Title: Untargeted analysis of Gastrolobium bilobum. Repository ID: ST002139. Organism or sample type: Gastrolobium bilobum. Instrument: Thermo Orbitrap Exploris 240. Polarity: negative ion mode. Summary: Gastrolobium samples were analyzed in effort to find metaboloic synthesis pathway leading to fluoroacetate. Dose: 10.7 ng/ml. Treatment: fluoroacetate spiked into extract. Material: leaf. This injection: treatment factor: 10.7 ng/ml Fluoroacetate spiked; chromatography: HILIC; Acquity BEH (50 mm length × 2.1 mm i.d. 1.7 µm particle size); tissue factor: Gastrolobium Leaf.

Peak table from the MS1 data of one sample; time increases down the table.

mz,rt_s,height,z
269.1312,17,3.2e5,-
332.1463,17,2.2e5,-
87.0200,17,9.3e4,-
213.0406,17,5.9e4,-
241.0121,17,5.8e5,-
219.0146,17,3.7e5,-
205.0353,17,1.6e5,-
369.0253,17,1.4e5,-
142.9985,17,1.4e5,-
159.8868,17,8.6e4,-
79.9576,17,7.6e4,-
207.8367,17,5.6e4,-
152.0354,17,5.2e4,-
279.0106,17,4.2e5,-
136.8630,17,3.5e5,-
276.0837,17,2.6e5,-
224.9088,17,2.6e5,-
339.0206,17,2.5e5,-
239.9036,17,2.4e5,-
259.0935,17,2.2e5,-
277.1228,17,2.2e5,-
243.0091,17,2.1e5,-
471.2209,17,1.8e5,-
155.8741,17,1.6e5,-
387.1883,17,1.4e5,-
432.1876,17,1.4e5,-
157.8720,17,1.0e5,-
145.0870,17,9.7e4,-
373.0009,17,9.5e4,-
345.9820,17,9.5e4,-
366.8572,17,9.2e4,-
240.0361,17,8.8e4,-
213.9167,17,7.5e4,-
170.8841,17,7.3e4,-
409.1701,17,6.7e4,-
208.9858,17,6.3e4,-
445.2412,17,5.9e4,-
190.9344,17,4.8e4,-
178.8152,17,4.8e4,-
243.8991,17,6.1e5,-
337.1441,17,6.0e5,-
212.8847,17,4.3e5,-
143.0462,17,4.3e5,-
185.8657,17,3.6e5,-
278.0680,17,2.7e5,-
245.8948,17,2.4e5,-
168.8871,17,2.2e5,-
195.9060,17,1.8e5,-
257.0391,17,1.6e5,-
240.9021,17,1.5e5,-
188.8946,17,1.2e5,-
256.0861,17,1.1e5,-
199.0069,17,1.1e5,-
336.8587,17,8.8e4,-
100.0404,17,8.0e4,-
189.9315,17,1.1e5,-
343.1398,17,8.8e4,-
207.0773,17,6.9e4,-
122.8944,17,6.2e4,-
407.0083,17,6.2e4,-
194.9243,17,5.7e4,-
457.1748,17,5.6e4,-
292.8962,17,5.3e4,-
340.8371,17,5.1e4,-
316.7390,17,4.7e4,-
326.0730,17,5.9e5,1
141.8681,17,2.2e5,-
261.0779,17,2.2e5,-
377.0700,17,1.7e5,-
176.0313,17,1.5e5,-
213.8832,17,1.1e5,-
265.8772,17,1.0e5,-
386.8412,17,9.5e4,-
356.0107,17,8.3e4,-
165.0225,17,7.5e4,-
159.8787,17,7.0e4,-
341.8356,17,5.6e4,-
164.8361,18,2.8e5,-
197.8898,18,2.0e5,-
143.8651,18,1.3e5,-
294.0418,18,9.7e4,-
435.1880,18,9.0e4,-
210.8673,18,8.8e4,-
559.3121,18,8.1e4,-
166.8332,18,5.9e4,-
576.3020,18,5.4e4,-
183.8483,18,5.1e4,-
82.9541,18,2.3e5,-
216.0877,18,1.8e5,-
339.8384,18,1.4e5,-
84.9512,18,1.0e5,-
202.0836,18,8.2e4,-
170.8709,18,6.8e4,-
158.8467,18,5.2e4,-
293.0159,18,5.1e4,-
301.0905,18,1.1e5,-
235.0572,18,1.0e5,-
167.9318,18,5.2e4,-
144.9234,18,5.6e5,-
124.9840,18,1.4e5,-
116.9285,18,2.1e5,-
326.9034,18,5.9e4,-
71.0138,19,1.7e5,-
180.8996,19,1.4e5,-
237.0768,19,7.8e4,-
177.9031,19,6.1e4,-
335.8910,19,6.1e4,-
119.9470,19,5.2e4,-
199.9813,19,1.4e5,-
394.0563,19,1.3e5,-
142.9290,19,8.6e4,-
171.9469,19,8.4e4,-
334.2601,19,6.7e4,-
223.9085,19,4.7e4,-
134.8946,19,1.6e5,-
287.0226,19,9.3e4,-
115.9207,19,7.4e4,-
99.9258,19,7.3e4,-
153.8686,19,5.7e4,-
289.1041,19,4.6e5,1
173.9262,19,4.5e5,-
272.1140,19,7.2e4,-
340.1013,19,5.9e4,-
226.1085,19,5.1e4,-
101.9338,19,1.6e5,-
343.2127,19,1.2e5,-
188.1009,19,1.1e5,-
262.0852,19,1.0e5,-
188.9418,19,6.9e4,-
214.9288,19,5.9e4,-
233.9295,20,1.5e5,-
194.9058,20,1.4e5,-
167.8367,20,9.5e4,-
184.0615,20,9.0e4,-
285.9085,20,5.0e4,-
315.8335,20,4.8e4,-
145.9236,20,1.9e5,1
213.8793,20,1.4e5,-
452.2139,20,8.7e4,-
98.9392,20,7.9e4,-
355.1583,20,5.9e4,-
236.9528,20,5.0e4,-
255.9267,20,4.6e4,-
219.0510,20,2.5e5,1
236.0411,20,1.5e5,-
209.0222,20,1.1e5,-
118.9242,20,7.5e4,-
207.0511,20,6.4e4,-
101.9414,20,6.0e4,-
208.9859,20,6.0e4,-
102.9319,20,5.9e4,-
174.9262,20,5.6e4,-
185.0819,20,4.6e4,-
232.9313,20,6.1e5,1
187.9418,20,5.9e5,-
229.9372,20,3.1e5,-
129.9364,20,1.9e5,-
249.9422,20,6.7e4,-
250.0430,20,6.2e4,-
215.8766,20,5.9e4,-
287.0384,20,5.1e4,-
221.9029,20,4.7e4,-
146.9386,20,4.4e5,-
157.0506,20,2.8e5,1
227.0329,20,1.1e5,-
254.0518,20,1.1e5,-
136.8917,20,7.5e4,-
383.1899,20,5.9e4,-
180.9730,20,4.7e4,-
258.9158,20,1.7e5,-
237.0616,20,1.6e5,-
273.8912,20,5.4e4,-
305.0490,20,5.3e4,-
290.0752,21,5.9e4,-
247.0071,21,1.3e5,-
196.0099,21,7.0e4,-
137.0357,21,1.1e5,-
169.8340,21,1.1e5,-
227.0545,21,5.9e4,-
339.2000,21,4.7e4,-
228.9941,21,3.9e5,1
289.0718,21,3.0e5,-
311.1687,21,2.0e5,1
382.1355,21,6.2e4,-
258.9915,21,6.0e4,-
309.1192,21,4.7e5,1
325.1844,21,1.6e5,1
352.0675,21,1.5e5,-
117.0557,21,1.3e5,-
335.0774,21,1.1e5,-
181.0142,21,7.8e4,-
244.0439,21,5.7e4,-
247.9600,21,4.8e4,-
377.1066,21,1.6e5,1
57.9757,21,5.6e4,-
299.0903,21,1.8e5,-
136.8630,21,1.0e5,-
173.0819,22,5.1e5,1
146.9386,22,4.3e5,-
447.0933,22,4.3e5,1
510.0888,22,1.5e5,1
176.0645,22,1.2e5,-
268.0312,22,1.1e5,-
297.1529,22,1.0e5,-
314.0130,22,7.2e4,-
319.0283,22,6.1e4,-
389.1244,22,5.9e4,-
90.9998,22,3.5e5,-
97.0659,22,6.3e4,-
164.0353,22,5.9e4,-
287.0021,22,9.3e4,-
405.1684,22,7.5e4,-
432.1871,22,4.8e5,1
362.0728,22,9.4e4,-
483.1848,22,7.3e4,-
342.8774,22,4.7e4,-
197.9632,22,1.5e5,-
415.1974,22,3.1e5,1
231.9376,22,5.5e4,-
143.0349,22,5.3e4,-
166.0510,23,3.2e5,-
132.8679,23,2.8e5,-
424.1359,23,1.7e5,1
155.8742,23,7.5e4,-
71.0138,23,3.0e5,-
236.8304,23,5.0e4,-
475.1356,23,4.7e4,-
386.1207,23,4.6e4,-
361.1406,23,4.6e4,-
439.1610,23,1.6e5,-
502.1565,23,1.5e5,1
261.0228,23,1.0e5,-
532.1672,23,7.7e4,-
275.9060,23,7.3e4,-
201.0769,23,5.6e4,-
230.0282,23,1.3e5,-
210.0255,23,1.1e5,-
82.9719,23,5.6e4,-
499.1797,23,2.4e5,1
421.1643,23,2.3e5,1
407.1841,23,2.0e5,1
101.0608,23,1.2e5,-
157.8719,23,4.8e4,-
193.0354,23,1.4e5,-
129.9758,23,1.2e5,-
469.1709,23,1.1e5,1
531.2447,23,9.0e4,-
346.0780,23,7.7e4,-
485.2004,24,2.1e5,1
134.8652,24,2.0e5,-
141.8682,24,8.1e4,-
349.8672,24,7.4e4,-
517.2653,24,6.3e4,-
191.0561,24,5.8e4,-
88.0040,24,5.3e4,-
329.0877,24,4.7e4,-
129.0193,24,1.0e5,-
423.1607,24,6.9e4,-
501.1974,24,6.4e4,-
203.9367,24,4.7e4,-
183.0065,24,7.3e4,-
244.9756,24,7.1e4,-
171.0663,24,1.9e5,-
199.9813,24,7.6e4,-
215.0925,24,4.9e4,-
146.9386,24,4.4e5,-
403.1610,24,2.7e5,1
471.1484,24,8.2e4,-
289.1042,24,7.0e4,-
173.0456,24,5.7e4,-
393.1321,24,9.3e4,1
175.9812,24,8.8e4,-
68.9958,24,8.6e4,-
363.1049,24,7.7e4,-
307.1037,24,6.1e4,-
346.1143,25,2.1e5,1
249.1531,25,8.3e4,-
143.8652,25,4.7e4,-
207.9186,25,3.7e5,-
185.8657,25,1.1e5,-
182.0459,25,6.8e4,-
187.0612,25,7.7e4,-
355.0754,25,7.4e4,-
488.1775,25,6.5e4,-
277.0595,25,6.3e4,-
171.8315,25,5.5e4,-
174.0407,25,5.3e4,-
287.0884,25,2.8e5,1
377.1818,25,9.8e4,-
257.8192,25,5.4e5,-
255.8222,25,4.9e5,-
259.8160,25,1.9e5,-
299.8662,25,1.4e5,-
194.8557,25,1.1e5,-
196.8532,25,1.1e5,-
229.9010,25,8.4e4,-
301.8632,25,5.1e4,-
256.8220,25,5.1e4,-
212.8847,25,3.5e5,-
186.8977,25,2.5e5,-
168.8871,25,1.9e5,-
197.8079,25,1.9e5,-
297.8693,25,1.4e5,-
292.8962,25,1.1e5,-
366.8571,25,1.1e5,-
188.8948,25,1.0e5,-
231.0372,25,2.5e5,-
224.8271,25,2.0e5,-
222.8298,25,1.9e5,-
122.8944,25,5.6e4,-
168.0414,26,2.6e5,-
319.1665,26,7.3e4,-
383.8475,26,7.3e4,-
382.1620,26,2.6e5,1
251.8459,26,2.2e5,-
305.0817,26,1.4e5,-
208.0324,26,7.9e4,-
116.9285,26,1.7e5,-
103.9200,26,9.5e4,-
170.8843,26,5.6e4,-
410.1666,26,5.0e4,-
68.0142,26,4.9e4,-
370.1257,26,5.9e4,-
237.0364,26,5.8e4,-
426.1155,26,5.0e5,1
282.9022,26,1.8e5,-
247.8991,26,1.4e5,-
68.0016,26,1.1e5,-
226.8242,26,8.6e4,-
307.8647,26,6.8e4,-
200.0200,26,6.1e4,-
243.8782,26,5.0e4,-
146.0346,26,4.9e4,-
363.1199,26,2.8e5,-
162.9137,26,2.1e5,-
194.9058,26,1.8e5,-
193.9108,26,1.3e5,-
263.8901,26,1.3e5,-
290.9084,26,8.9e4,-
425.1348,26,7.0e4,-
153.8686,26,6.1e4,-
369.8711,26,6.1e4,-
220.9270,26,6.0e4,-
163.9288,26,6.0e4,-
348.8694,26,5.9e4,-
265.9120,27,6.1e5,-
315.9304,27,4.9e5,-
276.8679,27,2.9e5,-
259.8777,27,2.3e5,-
273.8835,27,2.1e5,-
159.8869,27,1.7e5,-
382.8396,27,1.5e5,-
186.9058,27,1.5e5,-
243.9158,27,1.1e5,-
365.8494,27,9.4e4,-
260.8974,27,8.8e4,-
206.9102,27,6.6e4,-
177.9085,27,6.2e4,-
242.9063,27,5.4e4,-
246.8951,27,3.2e5,-
389.0636,27,2.0e5,-
286.8966,27,1.9e5,-
385.8479,27,1.7e5,-
227.0597,27,1.4e5,-
169.0215,27,1.3e5,-
224.8712,27,1.1e5,-
278.8650,27,1.0e5,-
246.9274,27,9.9e4,-
368.9664,27,9.6e4,-
201.9062,27,8.7e4,-
246.8643,27,8.4e4,-
211.9212,27,7.5e4,-
60.4751,27,7.2e4,-
121.0296,27,5.2e4,-
165.0192,27,5.8e5,-
249.8488,27,3.8e5,-
288.9113,27,2.5e5,-
282.8410,27,2.2e5,-
303.8868,27,1.9e5,-
50.0224,27,1.7e5,-
438.2345,27,1.6e5,-
243.8829,27,1.5e5,-
237.8864,27,1.2e5,-
405.0375,27,1.1e5,-
197.9065,27,8.1e4,-
234.8556,27,5.7e4,-
249.8919,27,3.1e5,-
332.8953,27,1.4e5,-
243.8864,27,1.2e5,-
159.9191,27,9.9e4,-
164.9380,27,8.8e4,-
66.0098,27,8.3e4,-
269.9065,27,8.2e4,-
378.1407,27,7.4e4,-
180.8878,27,4.9e4,-
382.1356,27,1.2e5,-
258.9017,27,7.7e4,-
149.9135,27,2.1e5,-
222.8740,27,1.3e5,-
115.9208,27,1.1e5,-
